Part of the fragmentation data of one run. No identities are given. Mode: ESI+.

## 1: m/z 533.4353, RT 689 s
M/Z,int
111.1171,31
135.0843,37
147.0832,49
149.0963,42
153.0887,40
165.0927,283
166.0948,25
207.1028,999
208.1071,161
413.3811,25
431.3932,27
473.4021,85
474.4052,25
495.3857,132
496.3848,44
530.3468,28
531.3902,46

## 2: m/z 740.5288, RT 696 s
M/Z,int
81.0721,32
95.0892,55
109.1045,29
147.1217,35
163.1511,28
263.2391,139
306.2828,55
337.2785,111
599.5073,999
600.5143,378
601.5213,109
674.4467,55
697.4442,28

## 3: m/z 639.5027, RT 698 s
M/Z,int
359.2605,38
639.5002,999

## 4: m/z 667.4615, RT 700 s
M/Z,int
115.9651,64
117.0932,42
117.9600,29
133.9729,29
157.1037,58
233.1741,36
342.2187,45
371.2471,34
389.2526,33
409.2699,81
409.7701,30
438.2845,62
438.7971,48
447.2937,47
467.3068,54
496.3358,39
505.3384,93
525.8491,39
563.3784,53
583.4026,32
621.4327,61
622.0366,53
622.4250,39
667.4584,999

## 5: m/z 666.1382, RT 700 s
M/Z,int
115.9661,328
117.0925,488
133.9737,343
157.1087,339
175.1328,570
186.1228,466
313.1992,444
380.2554,675
380.7485,313
389.2542,377
409.2661,522
409.7645,336
438.2957,567
447.2932,999
467.8113,540
496.3322,645
505.3382,772
525.3396,354
563.3763,332
621.4221,473
622.0365,511

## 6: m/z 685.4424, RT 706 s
M/Z,int
553.3491,15
685.4419,999

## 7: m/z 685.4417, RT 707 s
M/Z,int
496.2806,5
497.2729,6
552.3369,10
553.3426,7
609.4056,9
665.4681,9
685.4420,999

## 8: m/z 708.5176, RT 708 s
M/Z,int
439.2073,106
440.2130,17
495.1816,16
495.2710,601
496.2768,233
497.2786,39
551.3320,931
551.4156,17
552.2585,16
552.3380,264
553.3415,90
607.3965,952
608.3277,21
608.3985,431
609.4034,98
610.4034,23
639.5135,16
663.4596,999
664.4645,446
665.4697,103
666.4654,19
687.4788,21
708.5255,40

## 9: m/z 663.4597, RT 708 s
M/Z,int
115.9646,17
307.1081,20
351.2195,17
383.1422,47
389.2518,15
409.2727,26
409.7778,13
438.2917,25
439.2058,280
440.2139,77
441.2132,13
447.2945,17
467.3173,19
467.8133,13
495.2697,999
496.2155,17
496.2745,336
496.3333,16
497.2754,55
551.2101,16
551.3333,779
552.3358,323
553.3395,49
607.3950,543
608.3986,165
609.3999,58
610.4081,13
663.4589,212

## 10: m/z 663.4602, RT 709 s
M/Z,int
147.1182,10
363.1745,17
380.2493,26
383.1425,50
384.1394,14
438.2961,12
439.1338,15
439.2060,302
440.2093,68
441.2145,10
495.2697,999
496.2047,11
496.2736,365
496.3351,15
497.2753,27
505.3354,11
525.8567,11
551.3342,656
552.3376,274
553.3412,56
607.3971,402
608.4001,217
609.4051,40
621.4258,11
663.4582,179

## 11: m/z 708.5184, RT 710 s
M/Z,int
383.1495,18
439.2059,116
440.2080,31
495.1710,13
495.2706,555
496.2748,245
497.2784,47
551.3343,871
552.3372,286
553.3436,33
607.3979,999
608.2993,14
608.3980,369
609.4038,78
610.4103,16
663.4604,781
664.4632,430
665.4681,75
708.5105,28

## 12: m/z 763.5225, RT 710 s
M/Z,int
98.0687,28
101.0728,999
102.0762,39
120.9661,46
164.0090,62
184.0754,118
367.2072,39
577.5262,29
599.5123,43
600.5048,27
607.4138,34
621.4954,69
623.4989,39
719.4689,67
760.5536,26
761.4624,27
761.5699,103
763.5197,34

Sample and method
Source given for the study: food metagenome
Acquired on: maXis
Run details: method: C18 reverse phase, positive ESI, maXis Impact HD; material: food; extract: ethanol-water
Project: GFOP - Food - Plate1-26;28
Keywords: Food, Global FoodOmics, GFOP, Beverage
